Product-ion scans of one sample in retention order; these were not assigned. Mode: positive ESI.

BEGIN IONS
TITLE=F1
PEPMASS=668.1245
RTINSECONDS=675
380.2474 108
389.2511 133
438.2883 164
447.2921 174
467.3104 128
496.3323 128
505.3331 129
563.3776 135
621.4202 166
668.1251 999
END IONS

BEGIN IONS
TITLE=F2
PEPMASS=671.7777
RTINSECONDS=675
174.0722 203
232.1155 172
249.0630 161
307.1061 172
365.1481 157
563.3760 158
621.4189 178
668.1262 999
668.4600 877
668.7912 392
END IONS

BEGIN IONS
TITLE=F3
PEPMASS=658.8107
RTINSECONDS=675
117.0919 649
380.2472 592
389.2502 776
409.2665 756
438.2875 678
447.2940 999
467.3103 639
505.3359 780
563.3792 509
621.4211 496
END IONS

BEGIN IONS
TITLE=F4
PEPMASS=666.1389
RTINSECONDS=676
117.0916 732
380.2484 600
389.2507 681
409.2680 650
438.2901 726
447.2935 999
467.3096 699
505.3336 880
563.3763 774
621.4199 755
END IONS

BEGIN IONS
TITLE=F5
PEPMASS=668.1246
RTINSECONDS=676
117.0916 103
389.2518 114
409.2680 111
438.2899 118
447.2951 172
467.3110 120
505.3341 150
563.3768 135
621.4167 128
668.1252 999
END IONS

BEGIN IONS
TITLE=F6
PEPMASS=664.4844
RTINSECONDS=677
117.0914 584
389.2533 727
409.2664 592
438.2881 657
447.2939 999
467.3096 657
505.3356 918
563.3781 802
621.4186 647
661.5368 988
END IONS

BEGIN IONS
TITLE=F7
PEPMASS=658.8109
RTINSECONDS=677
117.0920 661
307.2647 652
380.2461 620
389.2532 636
409.2700 749
438.2904 751
447.2915 999
467.3105 617
505.3359 731
563.3762 586
END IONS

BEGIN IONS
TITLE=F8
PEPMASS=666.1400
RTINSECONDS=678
117.0911 634
380.2460 480
389.2507 717
409.2682 665
438.2870 613
447.2927 820
467.3087 519
505.3362 999
563.3761 676
621.4175 674
END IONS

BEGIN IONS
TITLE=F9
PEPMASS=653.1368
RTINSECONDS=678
87.0446 145
99.0807 162
108.0866 278
117.0913 257
137.1075 208
157.1228 180
175.1348 144
337.1054 999
338.1100 149
447.2940 172
END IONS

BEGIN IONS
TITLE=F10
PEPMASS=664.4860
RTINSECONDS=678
389.2505 481
409.2679 512
438.2882 553
447.2937 658
467.3090 394
505.3367 503
563.3757 497
621.4196 492
661.5389 999
662.5387 463
END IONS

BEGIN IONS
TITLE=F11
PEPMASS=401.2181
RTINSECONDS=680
147.1169 175
191.1435 170
248.0705 223
264.1024 451
325.1505 170
352.6776 999
353.1793 546
353.6763 492
354.1805 247
399.3070 575
END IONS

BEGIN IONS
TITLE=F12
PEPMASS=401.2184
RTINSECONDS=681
147.1176 214
191.1416 118
248.0663 204
264.1032 266
344.6643 139
352.6787 999
353.1821 401
353.6774 404
354.1816 143
399.3076 236
END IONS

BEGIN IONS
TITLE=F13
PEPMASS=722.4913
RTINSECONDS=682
495.2685 731
496.2715 222
551.3301 999
552.3346 338
607.3937 994
608.3954 430
663.4532 749
664.4611 332
685.4384 755
686.4376 161
END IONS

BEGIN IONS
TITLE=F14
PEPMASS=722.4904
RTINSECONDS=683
495.2663 671
496.2700 230
551.3287 999
552.3306 364
607.3925 839
608.3939 346
663.4556 631
664.4565 337
685.4332 985
686.4384 237
END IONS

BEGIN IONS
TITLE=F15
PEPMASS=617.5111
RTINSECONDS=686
331.9557 24
393.9718 33
415.9713 32
455.9887 24
477.9915 63
540.0051 138
558.0194 54
615.4949 33
615.5755 23
617.5122 999
END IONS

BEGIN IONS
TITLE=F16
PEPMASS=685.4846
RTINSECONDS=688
117.0914 871
389.2530 777
409.2654 652
447.2921 859
467.3133 663
505.3318 666
563.3747 717
621.4177 825
666.6346 523
679.4616 999
END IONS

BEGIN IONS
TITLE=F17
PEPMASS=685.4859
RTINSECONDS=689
117.0916 606
175.1335 616
389.2501 728
409.2664 581
447.2929 559
467.3105 587
505.3365 999
563.3748 693
621.4170 644
679.4637 750
END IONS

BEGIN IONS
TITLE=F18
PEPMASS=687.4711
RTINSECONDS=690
389.2491 125
409.2690 118
438.2895 176
447.2920 141
467.3096 146
496.3316 161
505.3347 157
679.4655 122
685.4367 112
687.4739 999
END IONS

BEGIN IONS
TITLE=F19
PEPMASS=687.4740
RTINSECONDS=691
117.0907 99
409.2656 131
438.2884 106
447.2916 138
467.3087 111
505.3352 138
621.4169 133
679.4562 169
685.4349 112
687.4728 999
END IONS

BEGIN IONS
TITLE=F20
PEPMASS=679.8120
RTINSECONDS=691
117.0910 160
337.1053 578
365.1371 999
366.1417 272
409.2694 171
438.2913 219
447.2924 211
505.3371 204
563.3762 167
621.4155 135
END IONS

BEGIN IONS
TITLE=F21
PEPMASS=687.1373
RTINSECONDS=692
380.2449 59
389.2517 65
409.2668 69
438.2907 93
447.2942 94
505.3380 116
563.3780 80
621.4177 96
679.4572 97
687.1382 999
END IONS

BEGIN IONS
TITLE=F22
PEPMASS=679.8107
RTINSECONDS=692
117.0911 188
337.1056 428
365.1366 999
366.1400 185
389.2501 220
438.2865 185
447.2932 168
467.3076 203
505.3367 177
621.4136 192
END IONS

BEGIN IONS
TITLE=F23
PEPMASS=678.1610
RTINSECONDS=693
117.0925 148
337.1049 424
365.1384 999
366.1398 168
380.2473 153
389.2505 180
438.2876 189
447.2902 224
467.3108 162
505.3367 175
END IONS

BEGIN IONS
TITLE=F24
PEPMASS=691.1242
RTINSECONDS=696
174.0746 148
232.1112 142
505.3321 120
621.4219 115
679.4581 115
687.1411 148
687.4717 952
687.8104 999
688.1432 634
688.4753 136
END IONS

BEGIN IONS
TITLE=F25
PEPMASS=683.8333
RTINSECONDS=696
380.2459 644
389.2509 764
409.2675 639
438.2895 891
447.2932 999
496.3330 626
505.3339 778
563.3774 761
621.4160 655
679.4590 835
END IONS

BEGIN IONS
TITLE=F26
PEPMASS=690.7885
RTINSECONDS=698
174.0696 57
203.0931 71
307.1057 56
679.4594 51
686.8026 96
687.1379 999
687.4724 965
687.8081 605
688.1422 200
688.4694 85
END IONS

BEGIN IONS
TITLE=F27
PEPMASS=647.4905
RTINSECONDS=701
263.2369 165
264.2674 999
282.2779 166
335.1657 191
337.2762 402
339.1671 143
339.2874 345
340.2906 131
411.2032 176
630.6113 125
END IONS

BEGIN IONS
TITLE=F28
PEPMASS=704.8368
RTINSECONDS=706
115.0751 78
117.0938 82
309.2782 134
365.1365 999
366.1397 160
389.2495 82
438.2856 131
447.2927 101
505.3382 95
679.4577 93
END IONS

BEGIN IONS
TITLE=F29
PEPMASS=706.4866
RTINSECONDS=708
365.1375 555
366.1419 112
380.2462 75
438.2915 69
447.2943 83
467.3123 91
505.3372 96
621.4228 68
679.4646 76
706.4866 999
END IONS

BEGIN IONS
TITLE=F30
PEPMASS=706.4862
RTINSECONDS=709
117.0917 68
365.1358 381
366.1399 87
389.2497 71
438.2884 64
447.2948 80
467.3128 68
496.3287 67
679.4583 84
706.4849 999
END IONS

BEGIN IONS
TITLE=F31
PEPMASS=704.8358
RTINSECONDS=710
365.1361 999
389.2515 256
409.2676 222
438.2882 246
447.2943 288
496.3293 225
505.3345 225
563.3743 241
621.4193 218
679.4585 294
END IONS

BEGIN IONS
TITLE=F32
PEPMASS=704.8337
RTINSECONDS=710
309.2805 217
365.1366 999
389.2507 217
409.2677 271
438.2881 304
447.2934 362
467.3088 323
563.3754 283
621.4164 208
679.4612 267
END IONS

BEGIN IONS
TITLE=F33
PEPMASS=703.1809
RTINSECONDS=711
365.1372 999
389.2532 465
409.2693 392
438.2877 504
447.2935 406
467.3147 486
496.3318 408
505.3365 369
621.4200 382
679.4607 498
END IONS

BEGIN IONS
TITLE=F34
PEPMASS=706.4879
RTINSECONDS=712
365.1371 194
409.2677 78
438.2882 78
447.2930 86
467.3102 67
505.3357 57
563.3776 60
621.4171 63
679.4604 73
706.4868 999
END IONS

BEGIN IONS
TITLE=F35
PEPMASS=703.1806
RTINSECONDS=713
365.1368 999
380.2484 645
389.2522 654
409.2693 680
438.2887 783
447.2943 881
467.3075 724
496.3288 661
505.3338 783
679.4595 730
END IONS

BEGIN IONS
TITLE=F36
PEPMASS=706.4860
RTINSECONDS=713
365.1356 143
389.2511 61
409.2654 67
438.2882 87
447.2923 73
467.3102 84
496.3302 63
505.3353 59
679.4602 69
706.4849 999
END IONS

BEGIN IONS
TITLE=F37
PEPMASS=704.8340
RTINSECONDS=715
365.1357 999
380.2490 536
389.2503 546
409.2674 608
438.2887 666
447.2935 631
467.3105 661
505.3347 568
621.4179 503
679.4634 608
END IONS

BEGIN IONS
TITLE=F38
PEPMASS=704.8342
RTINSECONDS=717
365.1363 999
380.2466 668
389.2506 682
409.2675 696
438.2881 917
447.2908 815
467.3103 723
505.3340 690
621.4194 676
679.4624 762
END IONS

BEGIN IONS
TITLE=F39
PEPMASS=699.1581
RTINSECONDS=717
117.0916 799
175.1325 654
380.2469 702
389.2514 840
409.2677 969
438.2887 917
447.2942 898
467.3103 999
496.3309 737
505.3330 818
END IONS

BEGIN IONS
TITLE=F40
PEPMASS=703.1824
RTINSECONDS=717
365.1366 730
380.2469 654
409.2679 904
438.2885 888
447.2947 889
467.3114 999
496.3321 698
505.3358 703
621.4193 772
679.4619 780
END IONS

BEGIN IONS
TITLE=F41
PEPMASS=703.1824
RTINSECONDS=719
389.2518 703
409.2664 845
438.2885 999
447.2932 852
467.3103 786
496.3330 733
505.3364 697
563.3768 662
621.4195 736
679.4609 685
END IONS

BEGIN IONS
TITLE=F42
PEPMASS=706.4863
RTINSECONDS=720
365.1366 107
409.2691 68
438.2895 63
447.2938 60
467.3101 62
496.3324 54
505.3359 54
621.4189 55
679.4609 53
706.4866 999
END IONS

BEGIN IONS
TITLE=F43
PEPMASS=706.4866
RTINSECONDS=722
365.1371 117
389.2511 48
409.2685 55
438.2909 61
447.2946 63
467.3098 66
496.3313 50
505.3349 48
679.4612 68
706.4860 999
END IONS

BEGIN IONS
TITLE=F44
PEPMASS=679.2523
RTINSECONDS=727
184.0745 34
283.2640 39
337.1048 471
338.1065 78
365.1360 999
366.1392 222
END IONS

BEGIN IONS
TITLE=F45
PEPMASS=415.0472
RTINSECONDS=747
105.0341 327
106.0374 35
149.0600 999
150.0634 111
150.9850 82
168.9955 80
195.0114 103
212.9864 107
238.9999 209
283.0258 244
END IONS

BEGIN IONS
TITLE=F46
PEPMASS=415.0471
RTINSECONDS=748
105.0342 420
149.0600 999
150.0622 109
150.9845 127
195.0101 134
212.9829 180
230.9938 74
239.0003 226
265.0147 91
283.0263 319
END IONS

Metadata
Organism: Homo sapiens
Instrument: maXis
Preparation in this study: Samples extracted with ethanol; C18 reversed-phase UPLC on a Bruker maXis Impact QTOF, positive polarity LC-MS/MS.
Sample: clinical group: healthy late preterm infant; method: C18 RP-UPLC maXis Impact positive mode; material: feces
